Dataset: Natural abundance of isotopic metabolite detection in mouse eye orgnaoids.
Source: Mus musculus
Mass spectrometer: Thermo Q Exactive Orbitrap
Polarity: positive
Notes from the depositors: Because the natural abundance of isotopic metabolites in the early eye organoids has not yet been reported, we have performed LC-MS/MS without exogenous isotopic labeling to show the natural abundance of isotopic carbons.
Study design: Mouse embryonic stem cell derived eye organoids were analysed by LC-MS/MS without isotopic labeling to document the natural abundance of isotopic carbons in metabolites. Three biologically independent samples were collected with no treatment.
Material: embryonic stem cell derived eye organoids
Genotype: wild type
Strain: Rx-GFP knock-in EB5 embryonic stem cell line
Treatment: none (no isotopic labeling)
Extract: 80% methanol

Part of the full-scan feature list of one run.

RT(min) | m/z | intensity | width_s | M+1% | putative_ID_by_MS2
19.23 | 90.0913 | 6.1e6 | 15 | - |
19.36 | 165.0507 | 1.0e7 | 15 | - |
19.42 | 90.0913 | 6.2e6 | 10 | - |
19.45 | 92.0890 | 5.3e6 | 115 | - |
19.50 | 206.1517 | 9.5e6 | 25 | 21 |
19.50 | 146.0811 | 5.8e6 | 59 | - | C6H12NO3+
19.58 | 90.0913 | 6.1e6 | 8 | - |
19.61 | 83.0603 | 8.1e6 | 41 | - |
19.66 | 90.0549 | 1.1e7 | 44 | - |
19.83 | 90.0913 | 7.1e6 | 16 | - |
20.02 | 90.0913 | 7.4e6 | 21 | - |
20.02 | 92.0890 | 6.8e6 | 43 | - |
20.10 | 83.0603 | 8.1e6 | 21 | - |
20.16 | 146.0811 | 6.3e6 | 43 | - | C6H12NO3+
20.38 | 77.0701 | 3.9e7 | 44 | - |
20.38 | 90.0912 | 7.6e6 | 8 | - |
20.51 | 77.0701 | 4.2e7 | 15 | - |
20.54 | 90.0550 | 1.2e7 | 20 | - |
20.70 | 77.0701 | 4.8e7 | 13 | - |
20.73 | 84.0444 | 4.4e6 | 85 | - | C4H6NO+
20.90 | 77.0701 | 4.3e7 | 11 | - |
